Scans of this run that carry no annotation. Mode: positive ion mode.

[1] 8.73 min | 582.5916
strong (>30%): 282.2669 299.2937
medium (5-30%): 184.9593 281.2810 283.2690 300.2948 537.5317
weak (<5%): 176.0462 284.2728 538.5383

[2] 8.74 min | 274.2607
strong (>30%): 274.2596
medium (5-30%): 88.0469 91.0260 117.0436 166.9490 184.9596 191.0675 218.0935 231.1124 233.1148 256.2482
weak (<5%): 211.1851 230.2298

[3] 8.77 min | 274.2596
strong (>30%): 274.2599
medium (5-30%): 88.0444 91.0242 105.0419 155.0639 160.0112 191.0640 205.0866 218.0922 230.1187 230.2303 233.1186 256.2471
weak (<5%): 117.0428 257.2429

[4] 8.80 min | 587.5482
strong (>30%): 587.5483
medium (5-30%): 133.9945 176.0466 184.9617
weak (<5%): 162.0277 184.8681 192.9942 211.0768 324.0309 346.9601 357.1396 459.3196 519.2589 585.2635 585.4305 585.5367

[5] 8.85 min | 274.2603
strong (>30%): 274.2601
medium (5-30%): 70.0336 91.0255 106.0583 117.0439 184.9604 203.0630 218.0588 218.0946 233.1156 256.2490
weak (<5%): 148.0593 191.0667 230.1221 254.2311

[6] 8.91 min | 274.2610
strong (>30%): 274.2607
medium (5-30%): 62.9493 80.9177 91.0248 102.0650 106.0578 117.0469 173.0775 178.0598 179.0629 184.9603 189.0896 191.0673 205.0801 233.1155 254.2358 256.2492

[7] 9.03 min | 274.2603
strong (>30%): 274.2612
medium (5-30%): 91.0259 106.0582 117.0445 148.0654 184.9589 191.0134 204.0729 218.0910 228.2178 230.1222 256.2481

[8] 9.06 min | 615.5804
strong (>30%): 615.5789
medium (5-30%): 176.0438
weak (<5%): 80.9187 133.9932 134.9792 162.0287 175.0151 176.0076 177.0139 182.9434 184.9595 226.9317 242.9229 295.1361 309.1520 355.1703 613.3409 613.5481

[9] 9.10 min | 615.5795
strong (>30%): 615.5793
weak (<5%): 133.9941 160.0117 175.0140 176.0049 176.0453 184.8709 197.0582 216.9046 226.9422 237.0887 252.9507 613.3395 613.3936 613.5597

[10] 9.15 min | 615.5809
strong (>30%): 615.5811
medium (5-30%): 133.9959
weak (<5%): 158.9415 176.0440 184.8687 184.9605 226.9324 339.1863 341.1993 380.0637 573.0230 612.3038 613.3437 613.4034

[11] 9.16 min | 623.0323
strong (>30%): 540.0038 558.0149 623.0325
medium (5-30%): 176.0453 216.9050 226.9353 289.9294 329.9456 331.9430 351.9513 353.9475 393.9611 413.9692 415.9666 455.9814 475.9888 477.9866 541.0075

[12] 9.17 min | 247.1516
strong (>30%): 124.0618 148.0637
medium (5-30%): 83.0293 107.0341 163.0742 165.0937
weak (<5%): 164.0761

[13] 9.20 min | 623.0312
strong (>30%): 540.0025 623.0330
medium (5-30%): 226.9337 331.9465 353.9435 393.9630 413.9709 415.9652 455.9821 457.9756 475.9888 477.9875 541.0046 558.0172
weak (<5%): 289.9312 291.9228 351.9499 371.9622

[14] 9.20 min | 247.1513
strong (>30%): 124.0613
medium (5-30%): 125.0637 148.0633 149.0639 165.0915
weak (<5%): 83.0301 107.0345 172.0900

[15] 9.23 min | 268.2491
strong (>30%): 226.2359
medium (5-30%): 97.0730 136.0365 184.1828 186.1999 227.2395 268.2498
weak (<5%): 83.0572 84.0570 100.0839 114.1021 136.0632 142.1381

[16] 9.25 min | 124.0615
strong (>30%): 83.0298 124.0616
medium (5-30%): 106.0390 107.0341 121.0622 122.0700
weak (<5%): 77.0079 79.0236 108.0394

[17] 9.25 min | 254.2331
strong (>30%): 212.2186
medium (5-30%): 81.0399 83.0565 95.0567 97.0723 100.0834 109.0744 128.1184 172.0645 184.9570 193.1786 210.2025 213.2242 254.2333
weak (<5%): 69.0363 121.0765 214.2266

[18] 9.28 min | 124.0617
strong (>30%): 83.0304 124.0613
medium (5-30%): 66.0010 80.0184 106.0403

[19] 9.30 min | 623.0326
strong (>30%): 540.0034 623.0336
medium (5-30%): 331.9449 351.9510 393.9641 413.9720 415.9657 455.9778 457.9802 475.9910 477.9840 541.0067 558.0134
weak (<5%): 269.9234 289.9295 395.9628

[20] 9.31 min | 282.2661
strong (>30%): 240.2530
medium (5-30%): 83.0553 95.0561 100.0839 123.0885 152.8140 208.8697 228.8737 230.8549 231.8815 238.2341 241.2573 282.2695

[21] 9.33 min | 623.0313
strong (>30%): 540.0040 623.0320
medium (5-30%): 331.9442 351.9514 393.9644 413.9707 415.9660 455.9816 475.9921 477.9863 541.0084 558.0176
weak (<5%): 289.9320 457.9816

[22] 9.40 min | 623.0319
strong (>30%): 477.9846 540.0032 623.0320
medium (5-30%): 331.9443 351.9511 393.9632 413.9690 415.9662 455.9821 457.9780 475.9901 541.0068 558.0156
weak (<5%): 289.9315 395.9607

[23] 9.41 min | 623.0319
strong (>30%): 477.9860 540.0043 623.0323
medium (5-30%): 289.9301 331.9440 351.9506 393.9643 395.9588 413.9710 415.9652 455.9824 457.9799 475.9893 541.0076 558.0129
weak (<5%): 290.9131 353.9451 373.9553

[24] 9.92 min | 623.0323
strong (>30%): 477.9846 540.0035 623.0317
medium (5-30%): 289.9299 331.9446 351.9514 393.9631 413.9704 415.9634 455.9822 457.9778 475.9897 541.0065 558.0154
weak (<5%): 269.9224 291.9264 373.9580 478.9831

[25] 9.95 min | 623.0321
strong (>30%): 540.0031 623.0317
medium (5-30%): 289.9334 331.9432 351.9514 353.9454 393.9643 413.9698 415.9664 455.9828 475.9892 477.9849 541.0048 558.0145
weak (<5%): 291.9267 457.9825

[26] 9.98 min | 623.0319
strong (>30%): 477.9850 540.0038 623.0316
medium (5-30%): 289.9306 331.9438 351.9505 393.9643 413.9706 415.9645 455.9837 457.9767 475.9903 541.0074 558.0163
weak (<5%): 291.9272 353.9477 373.9584 395.9608

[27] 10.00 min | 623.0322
strong (>30%): 477.9850 540.0045 623.0312
medium (5-30%): 289.9322 331.9435 351.9511 393.9642 413.9698 415.9660 455.9832 457.9792 475.9901 541.0062 558.0157
weak (<5%): 269.9221 373.9569 395.9611 559.0190

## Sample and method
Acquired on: impact HD
Run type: pooled QC
Data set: Mount Pisgah Mushrooms 2019 Samples
MassIVE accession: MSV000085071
